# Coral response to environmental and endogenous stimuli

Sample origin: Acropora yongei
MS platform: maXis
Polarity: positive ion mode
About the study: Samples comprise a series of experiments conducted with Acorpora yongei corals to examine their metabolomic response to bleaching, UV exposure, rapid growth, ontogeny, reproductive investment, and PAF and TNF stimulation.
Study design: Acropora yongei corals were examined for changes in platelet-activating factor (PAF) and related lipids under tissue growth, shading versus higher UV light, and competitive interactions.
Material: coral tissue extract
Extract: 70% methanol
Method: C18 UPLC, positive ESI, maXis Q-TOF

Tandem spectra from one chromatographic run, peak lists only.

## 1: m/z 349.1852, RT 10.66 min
90.9772:144 107.0478:150 114.0866:47 125.0961:117 129.9820:189 149.1242:164 164.1388:125 164.9429:144 193.0846:114 221.0475:131 230.0614:231 232.0519:94 235.1819:131 333.1706:119 349.1844:1000

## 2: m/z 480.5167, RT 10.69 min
120.9745:68 123.0409:73 228.2277:59 230.2419:68 242.2749:60 244.2708:65 253.1430:55 254.2810:103 256.2630:69 256.8484:70 257.2600:65 265.1723:71 266.1747:55 357.1432:56 361.1674:64 393.1857:64 477.3088:56 480.5096:1000

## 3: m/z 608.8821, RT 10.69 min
158.9645:187 200.9514:1000 201.9623:180 226.9468:277 232.0119:123 234.1965:144 252.8771:132 268.9384:121 270.9736:147 336.9211:225 339.8761:132 349.1549:140 378.9063:128 394.2361:123 404.9157:215 405.2255:149 409.2859:123 437.2798:135

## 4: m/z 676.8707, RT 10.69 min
135.0050:98 200.9508:1000 218.9158:91 226.9503:93 235.9113:68 257.0941:70 265.9585:128 268.9397:162 308.8877:74 320.8764:88 336.9314:334 337.8409:70 403.2009:71 404.9073:91 412.9053:85 601.3238:88 608.3914:91 673.5735:80

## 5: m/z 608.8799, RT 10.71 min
129.9867:71 132.9898:73 158.9624:77 193.9154:84 200.9527:1000 208.1200:77 226.9482:271 243.9359:83 270.8685:69 279.1487:90 336.9268:110 362.9448:71 365.2045:75 431.0614:79 435.1990:96 606.3485:71 606.4014:71 606.4612:76

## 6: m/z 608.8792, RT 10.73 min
132.9879:75 135.0045:95 151.1293:75 158.9633:82 200.9530:1000 201.9589:183 202.8941:75 226.9530:80 251.1161:94 263.2010:70 271.0921:98 273.0913:72 294.9448:67 313.0627:66 325.2104:70 334.2300:70 336.9236:110 590.3881:111

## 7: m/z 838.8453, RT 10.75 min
158.9624:267 158.9822:177 189.1321:203 200.9486:293 226.9526:1000 242.9648:183 294.9408:437 322.9391:183 342.8791:228 356.2926:164 362.9243:929 430.9115:685 432.9780:183 485.9156:174 498.9047:408 499.9083:260 566.8700:177 725.8330:170

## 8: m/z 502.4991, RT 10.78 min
158.9636:409 159.9620:249 160.9729:198 197.9804:249 227.0237:207 232.9026:253 252.8694:219 266.2057:198 270.2735:207 275.1638:215 299.0810:270 321.8705:249 363.1810:219 382.0105:232 410.3806:236 445.2550:211 445.4146:203 502.4957:1000

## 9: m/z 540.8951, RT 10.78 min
129.9825:103 135.0026:128 150.1254:121 200.9510:1000 201.9512:137 205.0885:117 206.9967:139 226.9511:193 262.1592:139 281.1882:110 304.1791:126 367.2009:103 451.2592:112 466.2415:112 471.1230:105 502.5036:381 503.5010:137 520.5543:108

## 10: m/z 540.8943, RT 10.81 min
130.0070:211 132.9851:166 151.1483:154 158.9628:160 197.9769:160 200.9532:1000 226.9507:172 265.9484:130 268.9360:172 270.2660:163 270.9797:130 294.9232:169 389.2664:181 421.2180:123 492.5649:157 502.4892:286 503.4858:130 539.2983:175

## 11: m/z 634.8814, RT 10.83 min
90.9753:54 132.9876:57 150.1250:117 152.0600:56 158.9634:301 176.0666:58 218.9167:67 226.9523:1000 227.9609:82 294.9443:114 340.1932:59 352.9000:62 364.1061:60 394.9415:53 446.9057:63 466.9066:59 497.3915:67 563.8493:56

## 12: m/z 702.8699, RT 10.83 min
158.9650:153 200.9508:126 210.9519:105 216.9219:173 226.9519:1000 227.9547:98 243.9454:122 294.9407:328 297.0634:105 362.9231:241 362.9590:109 430.9047:164 498.3240:115 498.9106:105 531.8744:102 543.4848:105 587.4115:104 598.8839:115

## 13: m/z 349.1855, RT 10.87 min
129.9818:153 150.1295:163 167.1250:144 216.0487:184 233.1139:166 240.0563:126 250.8876:117 269.0560:184 330.1982:169 333.1739:49 347.2504:104 349.1806:1000

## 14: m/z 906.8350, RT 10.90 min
129.9873:187 158.9655:570 198.9143:270 200.9488:160 205.0802:220 226.9537:1000 255.1249:170 286.9073:197 362.9313:437 430.9199:910 430.9742:163 439.8968:170 469.9280:167 474.9501:163 498.9025:633 564.3622:190 566.8928:367 634.8931:190

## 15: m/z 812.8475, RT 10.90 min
135.1033:367 150.1275:727 158.9674:187 200.9511:266 218.9235:194 226.9501:567 336.9315:612 337.9263:173 338.9583:318 355.0845:177 362.9312:187 404.9146:1000 472.9114:408 486.9170:232 524.8411:177 540.8945:190 553.4798:183 587.8627:183

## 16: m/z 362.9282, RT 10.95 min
148.1149:311 158.9602:750 164.1107:365 181.1702:291 221.1065:304 226.1239:446 226.9474:1000 230.0535:291 231.0645:284 232.0548:473 239.7605:358 240.0616:358 241.0503:385 277.1401:358 340.0566:291 345.1991:318 348.1895:446 361.2325:338

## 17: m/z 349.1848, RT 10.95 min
123.0809:110 135.0053:86 150.1295:100 164.1449:98 177.1532:76 216.0488:78 232.0548:64 345.9686:126 349.1862:1000

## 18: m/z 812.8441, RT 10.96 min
135.1001:124 150.1268:1000 200.9513:618 226.9496:449 265.9586:133 268.9416:131 294.9445:202 336.9251:356 364.1660:121 393.2812:157 394.8813:169 404.9194:219 406.8344:128 472.8832:195 472.9109:439 634.8827:126 666.8258:121 677.9154:126

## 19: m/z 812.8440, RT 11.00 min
150.0072:167 150.1270:1000 158.9658:173 200.9519:382 226.1472:194 226.9520:600 233.1012:155 265.9667:158 336.9258:385 337.9194:188 396.8797:152 401.9388:203 404.9065:373 422.8761:152 434.0145:152 472.8998:292 473.4028:191 748.8037:158

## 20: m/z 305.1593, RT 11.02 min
159.0386:111 163.1329:66 177.0100:119 204.1734:124 212.2383:149 216.0896:114 303.1404:142 305.1575:1000

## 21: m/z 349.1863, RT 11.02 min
151.0623:177 264.1721:101 337.1559:141 347.2613:113 349.1842:1000

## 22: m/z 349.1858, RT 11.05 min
121.0976:169 142.0555:162 150.0932:106 230.0621:66 235.1273:182 237.1120:146 262.1422:166 303.8763:159 347.1709:172 349.1837:1000

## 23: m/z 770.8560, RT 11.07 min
158.9624:117 191.9392:96 226.9511:1000 227.9584:74 294.9373:135 362.9211:399 430.9117:268 436.3130:76 437.8690:63 477.3282:78 496.8240:73 498.9189:76 630.8395:76 634.8336:66 640.8609:67 666.3963:65 670.1467:65 767.6150:74

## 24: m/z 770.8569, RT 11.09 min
70.1019:111 121.0653:94 158.9652:268 200.9531:164 202.9624:92 226.9514:1000 294.9404:367 317.2071:109 336.9319:118 362.9286:364 365.9212:97 422.9086:99 430.9139:352 495.1325:126 498.9089:97 634.8616:121 692.7940:120 753.9001:99

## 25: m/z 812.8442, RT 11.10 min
150.1276:1000 151.1310:236 158.9676:165 200.9544:165 226.9512:503 305.2078:199 336.9319:472 362.9235:211 381.2957:177 404.9191:251 469.9208:224 472.9012:323 540.8904:370 541.4290:180 574.9925:165 608.8864:227 676.8783:214 767.0661:180

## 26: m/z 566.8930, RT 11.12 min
90.9777:66 158.9634:1000 166.0601:76 195.0986:65 211.0914:101 216.9228:76 226.9524:956 227.9599:260 229.0014:89 233.9062:66 292.2478:65 294.1356:98 294.9399:296 295.0169:92 354.9081:72 426.8425:63 565.3251:73 565.3884:75

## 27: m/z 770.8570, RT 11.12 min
158.9588:134 208.0721:70 226.9506:1000 261.0587:68 294.9397:208 336.9208:79 352.9088:70 362.9304:191 369.8987:71 399.2061:71 416.8447:74 430.9087:303 431.9082:74 439.0622:76 462.8792:82 572.8422:92 663.8474:82 669.7830:84

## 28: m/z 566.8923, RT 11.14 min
90.9774:82 158.9629:722 159.9654:70 209.0716:89 226.9517:1000 249.1483:68 280.9107:86 294.9366:111 295.0022:74 301.2143:67 362.9452:64 381.2982:76 465.2785:80 510.5669:95 564.3778:70 564.6486:70 565.2493:79 565.3582:67

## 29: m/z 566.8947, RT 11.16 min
90.9775:127 133.0199:141 158.9642:1000 159.9707:97 165.9572:117 226.9505:970 233.1210:99 252.8786:101 286.1351:115 294.9356:228 295.9398:143 303.1557:109 321.2028:127 362.9232:97 385.2453:121 393.3024:115 499.3382:101 564.5120:97

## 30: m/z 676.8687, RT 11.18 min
133.9837:143 158.9695:120 200.9529:1000 201.9599:147 226.9523:246 243.1605:140 250.2592:131 268.9503:133 268.9797:133 335.1842:117 336.9244:267 404.9231:186 436.8714:124 437.2000:124 569.3417:234 576.3675:126 637.8887:129 674.6227:122

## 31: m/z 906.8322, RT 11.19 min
158.9720:185 226.9538:346 227.9695:155 265.9658:213 294.9479:153 362.9277:834 363.9327:163 396.8793:150 430.9138:1000 447.9092:226 498.9018:281 535.3472:150 566.8912:294 567.8848:153 634.8679:147 634.9115:158 643.3034:153 763.7733:163

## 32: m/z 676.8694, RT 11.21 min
158.9593:128 159.9671:121 191.0665:150 200.9520:1000 201.9641:175 226.9507:230 243.9368:114 265.9668:244 268.9298:116 269.9497:118 270.9783:112 295.1157:116 335.0528:116 336.9290:376 401.9301:130 420.8847:118 453.8716:116 535.2731:121

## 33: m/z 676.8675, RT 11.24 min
200.9528:601 226.9504:221 227.9445:156 243.9377:125 268.9382:153 318.2841:142 325.1375:184 336.9257:1000 337.9232:181 392.0909:167 404.9135:417 409.2794:145 430.9110:246 472.9095:671 473.9105:125 490.8838:150 567.9062:127 652.8710:142

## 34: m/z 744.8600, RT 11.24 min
134.0937:167 135.0009:211 192.0603:161 200.9518:1000 201.9591:231 226.9509:316 243.9421:199 268.9688:316 270.9759:260 310.9209:178 333.9597:172 336.9272:947 404.9106:401 425.2181:181 472.8930:260 537.8990:193 679.5965:167 719.8646:211

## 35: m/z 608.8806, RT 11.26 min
200.9531:1000 218.9293:201 226.9521:190 268.9421:118 268.9699:135 294.9348:137 298.9127:118 335.2133:128 336.9300:645 362.9397:147 364.9281:135 366.8925:109 404.9105:301 405.8499:168 405.9226:133 461.3860:152 562.3166:133 606.6867:220

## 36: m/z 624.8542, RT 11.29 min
158.9637:193 176.9717:97 200.9518:485 208.1756:91 216.9195:275 217.9426:182 226.9532:1000 270.9761:106 283.0540:112 284.9052:177 352.8984:99 354.9046:132 407.9097:87 408.9192:110 413.2528:87 420.8977:91 423.0194:97 475.9961:91

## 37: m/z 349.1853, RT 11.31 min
149.1347:115 217.0458:95 226.0624:106 230.0475:55 232.0592:42 232.0804:97 241.0702:83 247.1177:129 260.1879:72 281.1718:90 291.1548:99 347.1655:69 347.2749:95 349.1867:1000

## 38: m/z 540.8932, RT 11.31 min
129.9917:151 132.9926:190 135.0030:286 151.0731:178 200.9529:1000 226.9506:244 227.9545:135 251.1320:135 254.9467:175 263.1302:148 268.9895:145 273.0981:139 303.0870:199 333.1833:145 336.9281:133 427.2290:133 432.3781:142 539.3342:160

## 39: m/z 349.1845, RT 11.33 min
129.9844:95 150.1330:125 164.1059:79 189.0522:72 203.1062:109 216.0493:65 223.1357:70 230.0557:170 235.1640:82 246.2197:72 271.1830:72 275.2225:75 281.1340:95 289.1250:70 319.1405:86 336.1820:72 347.1660:86 349.1838:1000

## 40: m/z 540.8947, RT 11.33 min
129.9857:137 132.9875:101 135.0056:254 158.9612:137 200.9516:1000 224.0940:104 226.9577:131 270.9701:104 282.1292:110 283.0258:128 329.1873:104 335.1902:106 409.2151:113 483.2477:115 497.2716:122 517.3611:115 538.6426:115 539.2571:162

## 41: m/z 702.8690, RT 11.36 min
158.9634:172 200.9456:83 226.9492:1000 227.1738:55 227.9491:100 263.1461:62 281.2013:70 294.9366:100 296.9884:61 362.9207:326 363.9226:61 365.0486:57 404.9189:65 546.8389:57 567.1802:76 569.1963:61 641.6049:61 651.8890:56

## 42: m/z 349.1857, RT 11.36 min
161.1300:780 164.1375:456 172.9888:574 222.1536:574 233.0637:574 240.0484:456 242.0475:588 243.1138:1000 268.9140:279 333.1461:706 347.3332:632

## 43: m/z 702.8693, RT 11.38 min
59.0278:130 136.1076:53 158.9638:103 175.9492:53 226.9493:1000 249.1433:43 294.9332:91 321.9495:46 359.0666:46 362.7453:40 362.9298:79 364.9356:47 430.9096:96 492.8490:44 518.8433:41 597.4924:53 616.5210:53 632.5200:49

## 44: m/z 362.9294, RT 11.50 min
90.9770:553 158.9630:1000 162.0545:213 226.9569:604 230.0580:320 232.0546:183 232.8556:117 240.0523:254 242.0457:249 275.2084:213 289.1512:259 295.1173:274 296.0720:193 333.1338:168 344.2326:259 346.2015:239 348.9397:162 361.1451:249

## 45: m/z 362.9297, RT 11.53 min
90.9772:529 109.0606:423 158.9612:1000 179.1466:394 226.9486:740 227.1456:481 227.2746:279 230.0506:663 232.0610:808 240.0614:404 249.1696:634 265.0952:183 275.1658:442 299.1898:481 347.1690:442 347.2173:606 360.6540:298 361.2577:308

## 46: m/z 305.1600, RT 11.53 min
91.0531:160 105.0679:197 212.2388:143 213.2440:117 233.1536:146 237.0442:117 261.1214:89 289.1476:83 305.1596:1000

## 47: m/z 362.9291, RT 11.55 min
90.9776:93 119.9245:109 150.1324:69 153.0974:70 158.9641:1000 159.9642:105 182.0826:70 226.9538:466 239.1452:74 240.0540:92 252.1510:59 258.1974:75 275.1071:59 295.1629:85 305.1650:51 360.1374:103 361.1427:82 361.3016:95

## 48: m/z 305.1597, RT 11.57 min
135.9251:101 150.1249:139 196.9814:133 212.2342:120 288.2254:142 305.1563:1000

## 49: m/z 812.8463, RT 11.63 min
135.1069:291 150.1272:1000 200.9571:140 226.9504:348 256.9522:133 301.1840:130 310.9147:146 336.2265:124 336.9311:286 347.1668:126 362.9226:167 404.9137:421 430.9170:142 437.8820:162 472.9024:249 473.8993:135 540.8991:270 549.9446:119

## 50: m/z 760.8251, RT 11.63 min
158.9637:286 200.1874:152 216.9220:375 226.9527:1000 284.9078:307 284.9616:184 294.9404:171 336.9262:365 352.9019:241 353.9125:157 362.9221:241 403.2195:160 420.8860:244 430.9205:215 489.9001:160 540.9094:220 680.8231:160 684.8483:157

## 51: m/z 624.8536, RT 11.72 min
132.9837:159 200.9586:430 216.9215:366 218.9178:170 226.9509:1000 323.1902:175 336.9265:454 352.9005:353 354.8994:156 357.2030:164 376.9948:159 404.9185:196 407.2470:154 420.8797:178 421.9072:228 422.8887:154 430.9171:167 621.3559:154

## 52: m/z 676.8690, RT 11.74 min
132.9920:128 200.8462:150 200.9514:1000 208.9475:118 216.9158:107 218.9194:128 226.9501:494 263.1516:125 268.9404:134 275.1297:105 310.9488:155 336.9288:520 362.2700:125 362.9128:134 401.9324:114 402.9904:144 406.9151:107 515.9040:125

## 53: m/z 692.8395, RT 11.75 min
158.9657:312 174.9406:123 200.9547:198 216.9218:160 217.9442:166 218.9120:175 226.9505:1000 226.9809:125 227.9491:125 265.9596:119 284.9808:121 286.9158:143 286.9832:112 294.9355:200 336.9178:185 352.8918:291 368.8870:125 578.8422:108

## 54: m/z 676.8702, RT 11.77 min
121.0664:101 198.9529:107 200.9501:1000 216.9192:101 226.9511:467 233.1590:105 265.9633:177 268.9415:196 271.9722:164 311.9205:107 321.2400:115 336.9252:652 338.9308:101 358.0914:119 378.3369:108 404.9095:101 406.9659:103 472.9095:110

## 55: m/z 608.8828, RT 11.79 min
132.9846:64 134.9993:60 150.1340:65 158.9654:117 200.9507:1000 226.9473:136 264.9843:62 268.9531:62 273.0229:60 320.8656:80 334.2675:76 336.9256:238 338.1025:76 356.0945:67 365.3509:65 382.2955:62 389.1785:69 606.6738:56

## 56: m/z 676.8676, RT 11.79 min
106.9486:155 129.9838:189 135.0026:153 137.1104:164 200.9561:331 226.9488:427 268.9661:144 271.0540:229 294.9357:153 336.9249:1000 401.9408:155 404.9086:669 430.9355:147 468.3288:158 472.8966:554 540.8759:164 547.8520:161 566.9082:169

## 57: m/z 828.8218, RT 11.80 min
200.9564:173 203.0570:186 226.9504:1000 242.9226:195 285.9246:195 294.9387:212 336.9209:296 352.8954:375 353.9196:173 410.8533:189 420.8833:453 421.9005:355 422.9294:169 430.9156:182 472.9181:186 488.8727:257 556.8455:182 641.8450:208

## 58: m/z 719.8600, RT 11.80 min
158.9682:148 174.9558:148 200.9498:193 223.0990:126 226.9500:1000 243.9407:181 266.9803:138 294.9335:128 311.9240:183 315.0070:161 362.9333:173 382.9495:126 394.8486:131 404.9049:131 446.9175:138 467.1194:126 516.3724:128 677.4422:158

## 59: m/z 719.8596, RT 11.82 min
163.0665:154 202.9860:166 226.9489:1000 228.9498:213 243.9403:313 265.9601:185 294.9317:292 309.0588:166 310.9299:254 312.9298:188 336.9214:201 362.9172:176 378.9173:163 379.9060:285 388.8525:166 394.8800:166 395.9049:176 612.8511:157

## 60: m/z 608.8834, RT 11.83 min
135.0054:62 158.9663:58 200.9524:1000 226.9526:119 243.9329:65 251.1248:59 265.9602:142 268.9404:63 270.9734:66 293.1694:59 336.9278:145 336.9577:70 353.1991:62 356.0586:60 371.1768:60 404.9237:62 433.3495:56 497.1430:58

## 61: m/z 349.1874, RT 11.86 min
123.0439:114 129.9929:110 135.1054:124 161.0966:98 164.9360:102 186.0845:78 199.0740:90 213.1520:125 218.0436:98 228.0474:110 232.0633:88 261.1290:100 274.1512:125 277.2243:114 307.1226:90 319.1413:78 347.1336:90 349.1860:1000

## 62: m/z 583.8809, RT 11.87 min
107.9768:292 158.9653:908 176.9581:242 200.9485:188 226.9540:1000 227.9602:271 228.9559:229 242.9309:246 243.9487:154 255.9324:217 284.9247:179 294.9479:188 312.1266:154 321.2531:238 333.9571:162 336.9240:167 518.4676:188 550.3603:179

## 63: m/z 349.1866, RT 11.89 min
150.1220:129 178.1476:171 178.1689:112 187.0047:126 199.0418:101 217.0500:107 230.0549:107 244.1154:56 269.0005:129 284.0904:101 291.1476:157 331.3416:183 349.1838:1000

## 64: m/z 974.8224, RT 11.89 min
106.9549:170 185.0369:158 187.0701:164 226.9523:192 227.9527:167 265.9735:223 293.1409:198 362.9201:551 430.9130:1000 431.9321:198 488.8779:173 498.9005:458 563.8282:161 566.8988:297 568.8793:164 631.0363:161 680.1390:164 702.8627:229

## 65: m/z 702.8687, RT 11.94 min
158.9664:114 226.9533:1000 227.9559:95 228.9539:54 228.9834:54 275.8976:56 294.9411:231 296.9377:47 362.9281:123 392.3410:45 406.9173:62 430.9075:58 431.9204:55 431.9521:54 448.3434:51 450.8710:47 504.8870:57 569.7837:45

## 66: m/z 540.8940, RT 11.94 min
158.9665:144 198.9816:104 200.9532:1000 219.1444:187 226.9498:249 242.9620:123 263.1530:104 267.0576:160 268.9682:104 293.1297:115 301.1363:102 338.9990:136 340.3488:131 415.8905:112 424.1743:115 471.3051:136 475.3057:131 539.3795:126

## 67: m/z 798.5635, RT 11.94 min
134.0966:86 134.9992:77 135.1010:85 136.1119:1000 137.1149:338 158.9599:92 158.9821:66 216.9129:99 226.9516:138 243.9433:88 265.9659:73 302.9278:74 323.0682:74 362.9268:81 387.8679:78 422.8923:72 469.3198:74 506.9013:76

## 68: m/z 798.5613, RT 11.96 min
129.9867:112 136.1111:1000 137.1101:174 158.9626:124 216.9172:117 226.9520:241 243.9374:91 349.2010:91 362.9190:108 391.9177:94 396.9000:120 399.8568:120 456.9322:88 457.3449:91 467.8488:112 693.8444:94 709.7713:98 732.6667:112

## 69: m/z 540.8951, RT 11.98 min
135.0015:116 150.1264:83 163.0713:69 175.9465:77 176.9723:69 200.9508:1000 226.9443:68 233.9066:144 265.1781:84 270.9747:133 310.9223:109 369.2060:146 387.3424:105 407.2701:79 471.3125:75 538.3293:116 539.2532:86 539.3781:88

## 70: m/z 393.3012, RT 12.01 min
90.9772:857 111.0042:772 134.0982:986 158.9587:586 167.0687:643 170.9599:629 221.1985:700 225.1616:643 261.1442:1000 324.8754:229 352.1000:443 391.2085:800 393.3053:629

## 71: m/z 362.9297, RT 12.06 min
90.9760:94 150.1272:140 158.9630:1000 159.1042:46 176.1509:157 196.1052:131 226.9471:212 229.2322:39 230.0602:360 232.0536:87 240.0498:111 265.1829:100 269.0469:79 291.1518:98 316.1289:135 347.2287:98 360.2085:122 361.2404:81

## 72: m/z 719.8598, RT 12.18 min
115.0713:199 158.9635:322 174.9467:190 226.9507:1000 243.9447:431 256.9525:193 294.9433:286 311.9301:206 312.8587:167 335.2169:183 336.9366:190 362.9218:270 378.9178:392 379.9197:277 393.2953:270 474.9496:196 537.8042:174 648.4014:187

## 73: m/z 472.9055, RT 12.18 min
115.8540:89 129.9879:65 135.0070:104 173.1220:72 200.9521:1000 201.9589:134 226.9482:187 265.9657:105 268.9405:79 270.9792:84 311.2556:85 313.0312:65 330.1605:75 336.9207:75 337.9260:75 435.2256:67 469.3971:85 471.3435:74

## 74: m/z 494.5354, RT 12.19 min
142.0940:126 150.1257:126 179.0985:133 226.9563:119 233.1124:150 240.2706:82 243.2473:122 256.2639:124 258.0927:97 270.2835:91 319.0883:97 356.0937:100 409.2729:97 441.1996:89 478.5650:115 490.9518:91 492.2977:115 494.5293:1000
